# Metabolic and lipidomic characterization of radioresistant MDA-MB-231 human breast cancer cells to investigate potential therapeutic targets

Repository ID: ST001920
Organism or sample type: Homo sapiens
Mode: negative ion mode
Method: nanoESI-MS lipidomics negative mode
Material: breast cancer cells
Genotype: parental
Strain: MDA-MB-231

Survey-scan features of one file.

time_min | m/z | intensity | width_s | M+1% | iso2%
1.18 | 611.1 | 7.9e3 | 8 | - | -
1.18 | 582.8 | 7.8e3 | 5 | - | -
1.19 | 563.6 | 1.5e4 | 2 | - | -
1.19 | 561.2 | 8.9e3 | 10 | - | -
1.19 | 807.6 | 6.9e3 | 8 | - | -
1.19 | 563.1 | 2.4e4 | 13 | - | -
1.19 | 536.0 | 8.6e3 | 9 | - | -
1.19 | 786.2 | 1.5e4 | 16 | - | -
1.19 | 562.5 | 1.1e4 | 1 | - | -
1.19 | 558.9 | 9.0e3 | 10 | 44 | -
1.20 | 585.5 | 9.4e3 | 2 | - | -
1.20 | 887.6 | 8.0e3 | 5 | - | -
1.20 | 594.0 | 8.7e3 | 2 | - | -
1.20 | 788.1 | 9.9e3 | 2 | 53 | -
1.21 | 608.9 | 8.5e3 | 8 | - | -
1.21 | 584.9 | 1.6e4 | 9 | - | -
1.21 | 536.4 | 1.1e4 | 6 | - | -
1.21 | 587.1 | 1.0e4 | 6 | - | -
1.22 | 788.4 | 1.4e4 | 12 | - | -
1.22 | 582.9 | 8.3e3 | 13 | - | -
1.22 | 584.5 | 1.4e4 | 8 | - | -
1.22 | 564.3 | 1.2e4 | 7 | - | -
1.22 | 558.5 | 7.1e3 | 12 | - | -
1.22 | 586.5 | 7.0e3 | 3 | - | -
1.22 | 562.4 | 8.4e3 | 1 | - | -
1.23 | 585.8 | 7.6e3 | 2 | - | -
1.23 | 747.6 | 8.2e3 | 5 | - | -
1.23 | 585.2 | 1.6e4 | 3 | - | -
1.23 | 564.0 | 1.3e4 | 8 | - | -
1.23 | 586.9 | 1.0e4 | 6 | - | -
1.24 | 788.6 | 1.1e4 | 1 | 51 | -
1.24 | 885.6 | 1.1e4 | 4 | - | -
1.24 | 561.8 | 8.2e3 | 2 | - | -
1.24 | 786.3 | 1.4e4 | 13 | 68 | -
1.24 | 587.2 | 1.0e4 | 2 | - | -
1.24 | 760.1 | 9.0e3 | 7 | 66 | -
1.24 | 558.7 | 8.8e3 | 2 | - | -
1.24 | 760.8 | 8.4e3 | 6 | - | -
1.24 | 594.2 | 1.0e4 | 3 | - | -
1.25 | 587.0 | 9.0e3 | 1 | - | -
1.25 | 608.8 | 6.9e3 | 2 | - | -
1.25 | 586.6 | 7.4e3 | 2 | - | -
1.25 | 537.2 | 1.5e4 | 4 | - | -
1.25 | 582.4 | 7.0e3 | 10 | - | -
1.26 | 887.6 | 8.8e3 | 6 | - | -
1.27 | 559.2 | 8.8e3 | 3 | - | -
1.27 | 586.5 | 8.3e3 | 1 | - | -
1.27 | 561.3 | 9.0e3 | 5 | - | -
1.27 | 566.1 | 8.6e3 | 10 | - | -
1.27 | 535.3 | 1.0e4 | 2 | - | -
1.27 | 586.0 | 8.6e3 | 3 | - | -
1.28 | 863.6 | 6.9e3 | 4 | - | -
1.28 | 562.1 | 1.0e4 | 4 | - | -
1.29 | 584.0 | 8.5e3 | 7 | - | -
1.29 | 564.3 | 1.2e4 | 6 | - | -
1.29 | 788.4 | 1.1e4 | 8 | - | -
1.29 | 535.9 | 8.6e3 | 3 | - | -
1.29 | 610.8 | 7.3e3 | 10 | 60 | -
1.29 | 747.6 | 7.1e3 | 4 | - | -
1.29 | 536.5 | 1.1e4 | 2 | - | -
1.29 | 885.6 | 1.0e4 | 2 | - | -
1.30 | 587.2 | 9.2e3 | 3 | - | -
1.30 | 608.3 | 7.5e3 | 16 | - | -
1.30 | 535.2 | 1.2e4 | 1 | - | -
1.30 | 586.1 | 9.2e3 | 6 | - | -
1.30 | 788.6 | 1.1e4 | 3 | - | -
1.30 | 566.4 | 7.4e3 | 1 | 57 | -
1.31 | 885.6 | 9.8e3 | 3 | - | -
1.31 | 759.7 | 8.2e3 | 3 | - | -
1.31 | 594.2 | 9.3e3 | 3 | - | -
1.31 | 560.9 | 7.8e3 | 5 | - | -
1.31 | 565.4 | 1.0e4 | 1 | - | -
1.31 | 562.0 | 9.1e3 | 5 | - | -
1.31 | 509.0 | 6.8e3 | 11 | - | -
1.32 | 584.8 | 1.6e4 | 2 | - | -
1.32 | 786.3 | 1.4e4 | 8 | - | -
1.32 | 582.9 | 7.1e3 | 14 | - | -
1.32 | 563.9 | 1.2e4 | 1 | - | -
1.32 | 747.6 | 8.2e3 | 3 | 71 | -
1.33 | 585.1 | 1.7e4 | 2 | 61 | -
1.33 | 760.5 | 9.1e3 | 3 | - | -
1.33 | 759.9 | 8.8e3 | 4 | - | -
1.33 | 887.6 | 6.9e3 | 2 | 71 | -
1.33 | 564.1 | 1.5e4 | 6 | - | -
1.33 | 585.6 | 1.0e4 | 4 | - | -
1.34 | 562.7 | 1.8e4 | 1 | - | -
1.34 | 785.8 | 1.2e4 | 4 | - | -
1.34 | 535.3 | 1.1e4 | 1 | - | -
1.34 | 537.0 | 1.7e4 | 7 | - | -
1.34 | 566.0 | 8.5e3 | 6 | - | -
1.35 | 586.3 | 7.9e3 | 3 | - | -
1.35 | 789.1 | 6.9e3 | 5 | - | -
1.35 | 565.3 | 1.2e4 | 4 | - | -
1.35 | 807.8 | 7.7e3 | 21 | - | -
1.35 | 608.7 | 7.5e3 | 6 | - | -
1.35 | 787.1 | 9.1e3 | 11 | - | -
1.36 | 586.5 | 1.0e4 | 2 | - | -
1.36 | 509.1 | 7.3e3 | 13 | - | -
1.36 | 584.9 | 1.7e4 | 13 | - | -
1.36 | 560.9 | 7.9e3 | 1 | - | -
1.36 | 564.8 | 1.1e4 | 1 | - | -
1.36 | 559.2 | 7.2e3 | 5 | - | -
1.37 | 563.0 | 2.2e4 | 8 | - | -
1.37 | 535.0 | 1.4e4 | 6 | - | -
1.37 | 586.9 | 1.1e4 | 9 | - | -
1.37 | 539.1 | 6.8e3 | 8 | 57 | -
1.37 | 786.1 | 1.4e4 | 1 | - | -
1.37 | 594.2 | 1.0e4 | 6 | - | -
1.37 | 760.6 | 7.9e3 | 3 | - | -
1.37 | 760.4 | 9.0e3 | 3 | - | -
1.38 | 565.0 | 1.4e4 | 15 | - | -
1.38 | 536.0 | 8.4e3 | 11 | - | -
1.38 | 887.6 | 7.9e3 | 5 | - | -
1.38 | 747.6 | 7.3e3 | 2 | - | -
1.38 | 585.9 | 8.9e3 | 5 | - | -
1.39 | 564.0 | 1.2e4 | 1 | - | -
1.39 | 609.1 | 8.4e3 | 14 | - | -
1.39 | 788.3 | 1.1e4 | 4 | - | -
1.39 | 785.1 | 7.0e3 | 4 | - | -
1.39 | 560.9 | 9.4e3 | 4 | - | -
1.40 | 788.6 | 1.1e4 | 2 | - | -
1.40 | 562.0 | 8.4e3 | 8 | - | -
1.40 | 566.1 | 8.2e3 | 1 | - | -
1.40 | 559.1 | 7.9e3 | 2 | - | -
1.40 | 535.7 | 7.4e3 | 1 | - | -
1.40 | 538.3 | 7.6e3 | 4 | - | -
1.40 | 786.0 | 1.4e4 | 17 | - | -
1.40 | 563.8 | 1.2e4 | 2 | - | -
1.41 | 584.6 | 1.5e4 | 10 | 44 | -
1.41 | 885.6 | 1.0e4 | 4 | - | -
1.41 | 759.8 | 7.4e3 | 5 | - | -
1.41 | 835.6 | 7.3e3 | 3 | - | -
1.41 | 564.0 | 1.3e4 | 7 | - | -
1.41 | 535.1 | 1.3e4 | 5 | - | -
1.41 | 785.4 | 1.0e4 | 4 | - | -
1.41 | 608.3 | 7.0e3 | 12 | - | -
1.42 | 807.8 | 7.2e3 | 22 | - | -
1.42 | 885.8 | 9.8e3 | 1 | 60 | -
1.42 | 760.7 | 8.1e3 | 5 | - | -
1.42 | 786.4 | 1.3e4 | 2 | - | -
1.42 | 787.9 | 9.0e3 | 6 | - | -
1.42 | 566.2 | 8.4e3 | 6 | - | -
1.43 | 565.2 | 1.2e4 | 1 | - | -
1.43 | 887.6 | 8.0e3 | 5 | - | -
1.43 | 788.2 | 1.1e4 | 7 | - | -
1.44 | 760.3 | 1.0e4 | 23 | - | -
1.44 | 558.9 | 9.5e3 | 13 | - | -
1.44 | 747.6 | 8.3e3 | 4 | - | -
1.44 | 564.6 | 1.0e4 | 3 | - | -
1.44 | 565.3 | 1.2e4 | 1 | - | -
1.44 | 789.1 | 7.5e3 | 4 | - | -
1.44 | 535.1 | 1.3e4 | 5 | - | -
1.44 | 584.3 | 9.1e3 | 3 | - | -
1.45 | 585.2 | 1.5e4 | 4 | - | -
1.45 | 562.3 | 1.0e4 | 4 | - | -
1.45 | 786.7 | 1.0e4 | 8 | - | -
1.45 | 747.6 | 8.6e3 | 4 | - | -
1.46 | 885.6 | 1.2e4 | 4 | - | -
1.46 | 885.6 | 9.8e3 | 2 | - | -
1.46 | 586.1 | 9.2e3 | 10 | - | -
1.46 | 609.0 | 7.9e3 | 8 | - | -
1.46 | 610.9 | 7.8e3 | 14 | - | -
1.46 | 785.4 | 7.5e3 | 3 | - | -
1.46 | 582.7 | 7.9e3 | 14 | - | -
1.47 | 594.3 | 9.5e3 | 1 | - | -
1.47 | 536.5 | 1.0e4 | 2 | - | -
1.47 | 566.1 | 8.1e3 | 8 | - | -
1.47 | 759.6 | 7.1e3 | 5 | - | -
1.47 | 564.9 | 1.4e4 | 8 | - | -
1.47 | 587.3 | 7.3e3 | 1 | - | -
1.48 | 561.0 | 9.5e3 | 6 | - | -
1.48 | 887.6 | 7.8e3 | 4 | 45 | -
1.48 | 787.0 | 9.6e3 | 5 | - | -
1.48 | 561.3 | 9.1e3 | 6 | - | -
1.49 | 786.1 | 1.5e4 | 8 | - | -
1.49 | 535.4 | 1.1e4 | 2 | - | -
1.49 | 562.3 | 9.4e3 | 2 | - | -
1.49 | 564.6 | 1.3e4 | 18 | - | -
1.49 | 585.8 | 9.1e3 | 9 | - | -
1.49 | 585.0 | 1.3e4 | 1 | - | -
1.49 | 610.5 | 7.2e3 | 26 | - | -
1.50 | 760.3 | 9.6e3 | 9 | - | -
1.50 | 788.6 | 9.2e3 | 2 | - | -
1.50 | 586.8 | 9.1e3 | 1 | - | -
1.50 | 594.3 | 9.4e3 | 1 | - | -
1.50 | 559.2 | 7.9e3 | 5 | - | -
1.51 | 587.0 | 1.0e4 | 10 | - | -
1.51 | 536.2 | 7.0e3 | 1 | - | -
1.51 | 747.6 | 7.4e3 | 4 | - | -
1.51 | 560.8 | 7.3e3 | 3 | - | -
1.51 | 594.2 | 1.1e4 | 12 | - | -
1.52 | 561.0 | 1.0e4 | 9 | - | -
1.52 | 565.1 | 1.3e4 | 10 | - | -
1.52 | 584.2 | 9.9e3 | 5 | - | -
1.52 | 536.4 | 9.9e3 | 2 | - | -
1.52 | 885.6 | 9.3e3 | 1 | - | -
1.52 | 608.9 | 8.7e3 | 17 | - | -
1.52 | 565.0 | 1.2e4 | 1 | - | -
1.53 | 594.3 | 1.1e4 | 2 | 47 | -
1.53 | 807.8 | 7.4e3 | 16 | - | -
1.53 | 863.7 | 7.4e3 | 5 | - | -
1.53 | 558.9 | 8.0e3 | 7 | - | -
1.53 | 887.6 | 7.6e3 | 4 | 53 | -
1.54 | 584.3 | 1.0e4 | 3 | - | -
1.54 | 760.3 | 9.2e3 | 11 | - | -
1.54 | 561.8 | 8.5e3 | 9 | - | -
1.54 | 536.5 | 8.2e3 | 2 | - | -
1.54 | 536.1 | 8.1e3 | 5 | - | -
1.55 | 587.0 | 1.0e4 | 4 | 58 | -
1.55 | 563.3 | 1.9e4 | 1 | - | -
1.55 | 587.3 | 8.0e3 | 2 | - | -
1.55 | 610.9 | 6.8e3 | 16 | - | -
1.55 | 537.1 | 1.9e4 | 8 | 34 | -
1.55 | 535.0 | 1.3e4 | 9 | - | -
1.55 | 582.8 | 6.8e3 | 14 | - | -
1.56 | 562.7 | 1.8e4 | 2 | - | -
1.56 | 585.3 | 1.3e4 | 1 | - | -
1.56 | 785.3 | 7.4e3 | 4 | - | -
1.56 | 564.0 | 1.2e4 | 7 | - | -
1.56 | 561.3 | 9.4e3 | 4 | - | -
1.56 | 609.1 | 7.2e3 | 5 | - | -
1.57 | 584.6 | 1.5e4 | 1 | - | -
1.57 | 539.1 | 7.3e3 | 14 | - | -
1.57 | 535.8 | 7.1e3 | 3 | - | -
1.57 | 585.0 | 1.6e4 | 9 | - | -
1.57 | 537.0 | 1.6e4 | 3 | - | -
1.57 | 885.6 | 1.2e4 | 2 | 38 | -
1.57 | 535.1 | 1.3e4 | 8 | - | -
1.57 | 562.3 | 1.0e4 | 3 | - | -
1.57 | 759.8 | 7.6e3 | 7 | - | -
1.58 | 586.3 | 1.1e4 | 17 | - | -
1.58 | 887.6 | 7.6e3 | 4 | - | -
1.58 | 560.6 | 8.1e3 | 2 | - | -
1.58 | 593.9 | 7.1e3 | 2 | - | -
1.58 | 785.6 | 1.2e4 | 2 | - | -
1.59 | 566.1 | 9.0e3 | 11 | - | -
1.60 | 563.0 | 2.3e4 | 16 | - | -
1.60 | 537.0 | 1.6e4 | 8 | - | -
1.60 | 786.8 | 1.3e4 | 5 | - | -
1.60 | 562.0 | 9.5e3 | 9 | - | -
1.60 | 887.6 | 8.5e3 | 6 | - | -
1.60 | 584.1 | 7.4e3 | 2 | - | -
1.60 | 886.6 | 7.1e3 | 9 | - | -
1.60 | 608.4 | 6.8e3 | 11 | - | -
1.61 | 566.1 | 7.8e3 | 1 | - | -
1.61 | 564.0 | 1.3e4 | 6 | - | -
1.61 | 535.2 | 1.2e4 | 1 | - | -
1.61 | 788.5 | 1.1e4 | 6 | 64 | -
1.62 | 747.6 | 8.1e3 | 9 | - | -
1.63 | 786.1 | 1.4e4 | 12 | - | -
1.63 | 785.5 | 9.3e3 | 2 | - | -
1.63 | 563.3 | 1.9e4 | 1 | - | -
1.63 | 585.7 | 7.2e3 | 3 | - | -
1.63 | 786.3 | 1.3e4 | 14 | - | -
1.63 | 583.1 | 7.9e3 | 10 | - | -
1.64 | 560.8 | 9.1e3 | 4 | - | -
1.64 | 562.5 | 1.4e4 | 2 | - | -
1.64 | 535.4 | 9.9e3 | 2 | - | -
1.64 | 565.1 | 1.5e4 | 9 | - | -
1.64 | 561.2 | 1.0e4 | 6 | - | -
1.64 | 536.0 | 9.1e3 | 11 | - | -
1.64 | 885.6 | 1.0e4 | 7 | - | -
1.64 | 835.6 | 7.1e3 | 4 | - | -
1.65 | 608.7 | 7.5e3 | 18 | - | -
1.65 | 786.6 | 1.1e4 | 2 | - | -
1.66 | 584.7 | 1.4e4 | 4 | - | -
1.66 | 559.0 | 8.6e3 | 10 | - | -
1.66 | 787.1 | 9.7e3 | 16 | - | -
1.66 | 564.6 | 9.8e3 | 1 | - | -
1.67 | 586.7 | 9.5e3 | 2 | - | -
1.67 | 566.1 | 8.6e3 | 11 | - | -
1.67 | 584.2 | 9.5e3 | 3 | - | -
1.67 | 585.0 | 1.5e4 | 8 | - | -
1.67 | 788.4 | 1.2e4 | 3 | - | -
1.67 | 564.3 | 1.2e4 | 6 | - | -
1.67 | 785.7 | 1.2e4 | 3 | - | -
1.67 | 786.5 | 1.1e4 | 3 | - | -
1.67 | 760.2 | 9.4e3 | 12 | - | -
1.68 | 535.1 | 1.2e4 | 3 | - | -
1.68 | 594.2 | 1.1e4 | 12 | - | -
1.68 | 760.6 | 9.2e3 | 6 | - | -
1.69 | 559.0 | 8.5e3 | 10 | - | -
1.69 | 563.8 | 8.8e3 | 1 | - | -
1.69 | 561.1 | 1.0e4 | 9 | - | -
1.69 | 536.1 | 9.0e3 | 13 | - | -
1.69 | 566.3 | 8.8e3 | 2 | - | -
1.69 | 560.8 | 8.4e3 | 3 | - | -
1.70 | 564.1 | 1.2e4 | 2 | - | -
1.70 | 562.4 | 9.2e3 | 1 | - | -
1.70 | 584.4 | 1.2e4 | 3 | - | -
1.70 | 534.6 | 8.1e3 | 3 | - | -
1.70 | 563.0 | 2.2e4 | 5 | - | -
1.70 | 537.3 | 1.5e4 | 1 | 39 | -
1.71 | 608.8 | 7.7e3 | 14 | - | -
1.71 | 608.2 | 7.1e3 | 10 | - | -
1.71 | 587.0 | 1.1e4 | 8 | - | -
1.71 | 887.6 | 7.5e3 | 8 | 60 | -
1.71 | 537.1 | 1.9e4 | 10 | 31 | -
1.71 | 584.8 | 1.6e4 | 12 | - | -
1.71 | 535.1 | 1.3e4 | 1 | - | -
1.72 | 887.7 | 7.9e3 | 2 | 57 | -
1.72 | 788.1 | 9.5e3 | 3 | - | -
1.72 | 564.1 | 1.2e4 | 6 | - | -
1.72 | 582.9 | 7.5e3 | 12 | 57 | -
1.73 | 609.0 | 7.9e3 | 3 | - | -
1.73 | 885.6 | 9.6e3 | 2 | - | -
1.73 | 760.3 | 9.6e3 | 3 | - | -
1.74 | 536.6 | 1.3e4 | 4 | - | -
1.74 | 786.1 | 1.2e4 | 5 | - | -
1.74 | 586.6 | 8.4e3 | 1 | - | -
1.74 | 586.0 | 8.3e3 | 10 | - | -
1.74 | 565.0 | 1.5e4 | 11 | - | -
1.74 | 563.0 | 2.3e4 | 6 | - | -
1.74 | 535.3 | 1.1e4 | 2 | - | -
1.75 | 509.1 | 7.5e3 | 7 | - | -
1.75 | 885.6 | 8.5e3 | 7 | - | -
1.75 | 584.1 | 8.2e3 | 6 | - | -
1.76 | 587.0 | 1.1e4 | 5 | - | -
1.76 | 760.6 | 8.4e3 | 7 | - | -
1.76 | 747.6 | 7.5e3 | 6 | 62 | -
1.76 | 586.1 | 7.7e3 | 3 | - | -
1.76 | 558.7 | 6.9e3 | 4 | - | -
1.76 | 562.2 | 1.2e4 | 10 | - | -
1.76 | 563.3 | 2.0e4 | 1 | - | -
1.77 | 787.6 | 7.2e3 | 8 | - | -
1.77 | 562.4 | 9.1e3 | 1 | - | -
1.77 | 558.9 | 9.0e3 | 13 | - | -
1.77 | 562.0 | 8.9e3 | 6 | - | -
1.77 | 582.9 | 8.1e3 | 8 | - | -
1.77 | 760.0 | 7.5e3 | 11 | - | -
1.78 | 535.1 | 1.3e4 | 10 | - | -
1.78 | 564.1 | 1.4e4 | 6 | - | -
1.78 | 787.2 | 7.6e3 | 21 | - | -
1.78 | 509.1 | 7.5e3 | 4 | - | -
1.78 | 787.9 | 7.0e3 | 5 | - | -
1.79 | 785.7 | 9.7e3 | 3 | - | -
1.80 | 566.1 | 8.3e3 | 7 | - | -
1.80 | 785.8 | 1.2e4 | 4 | - | -
1.80 | 608.9 | 7.8e3 | 2 | - | -
1.80 | 747.6 | 6.9e3 | 3 | - | -
1.80 | 561.1 | 9.4e3 | 15 | - | -
1.80 | 509.3 | 6.9e3 | 1 | - | -
1.81 | 594.2 | 9.1e3 | 5 | - | -
1.81 | 562.4 | 9.1e3 | 1 | - | -
1.81 | 760.3 | 8.6e3 | 8 | - | -
1.81 | 788.6 | 9.3e3 | 4 | 28 | -
1.82 | 585.0 | 1.6e4 | 16 | 48 | -
1.82 | 558.6 | 7.3e3 | 4 | - | -
1.82 | 536.5 | 1.0e4 | 2 | - | -
1.82 | 511.1 | 7.1e3 | 7 | - | -
1.82 | 760.3 | 8.5e3 | 3 | - | -
1.83 | 785.3 | 8.8e3 | 8 | - | -
1.84 | 786.2 | 1.3e4 | 10 | - | -
1.84 | 586.1 | 8.4e3 | 6 | - | -
1.84 | 509.1 | 8.2e3 | 3 | - | -
1.84 | 608.9 | 7.2e3 | 11 | - | -
1.84 | 559.0 | 7.3e3 | 1 | - | -
1.85 | 565.2 | 1.5e4 | 7 | - | -
1.85 | 760.2 | 7.6e3 | 1 | - | -
1.85 | 584.1 | 1.1e4 | 4 | - | -
1.85 | 564.1 | 1.3e4 | 6 | - | -
1.85 | 539.1 | 7.6e3 | 19 | 42 | 18
1.86 | 537.3 | 1.5e4 | 2 | - | -
1.87 | 565.0 | 1.4e4 | 5 | - | -
1.87 | 788.4 | 9.3e3 | 3 | - | -
1.87 | 885.6 | 9.1e3 | 6 | - | -
1.87 | 587.0 | 1.0e4 | 5 | - | -
1.88 | 785.5 | 8.0e3 | 1 | - | -
1.88 | 536.0 | 8.6e3 | 6 | - | -
1.88 | 563.1 | 2.2e4 | 8 | - | -
1.88 | 585.8 | 7.8e3 | 5 | - | -
1.88 | 562.2 | 1.0e4 | 4 | - | -
1.88 | 561.8 | 7.1e3 | 5 | - | -
1.89 | 564.7 | 1.2e4 | 2 | 53 | -
1.89 | 566.3 | 8.3e3 | 7 | - | -
1.89 | 559.1 | 8.1e3 | 12 | - | -
1.89 | 561.5 | 7.7e3 | 2 | - | -
1.89 | 539.2 | 7.2e3 | 4 | - | -
1.90 | 564.2 | 1.5e4 | 7 | - | -
1.90 | 788.0 | 8.1e3 | 6 | - | -
1.90 | 594.2 | 9.0e3 | 8 | - | -
1.90 | 788.3 | 9.5e3 | 7 | - | -
1.91 | 587.0 | 9.6e3 | 3 | - | -
1.91 | 535.1 | 1.3e4 | 8 | - | -
1.91 | 786.3 | 9.5e3 | 1 | - | -
1.91 | 537.0 | 1.7e4 | 3 | - | -
1.91 | 785.7 | 9.5e3 | 3 | - | -
1.93 | 786.2 | 1.2e4 | 14 | - | -
1.93 | 788.0 | 8.2e3 | 1 | - | -
1.94 | 587.2 | 9.4e3 | 3 | - | -
1.94 | 560.7 | 7.5e3 | 4 | - | -
1.94 | 509.3 | 7.0e3 | 3 | - | -
1.95 | 584.2 | 8.5e3 | 2 | - | -
1.96 | 536.6 | 1.3e4 | 1 | - | -
1.96 | 538.0 | 6.8e3 | 8 | - | -
1.96 | 760.6 | 7.0e3 | 1 | - | -
1.97 | 788.7 | 7.8e3 | 2 | - | -
1.97 | 559.2 | 9.2e3 | 2 | - | -
1.98 | 561.3 | 9.9e3 | 16 | - | -
1.99 | 584.5 | 1.3e4 | 4 | - | -
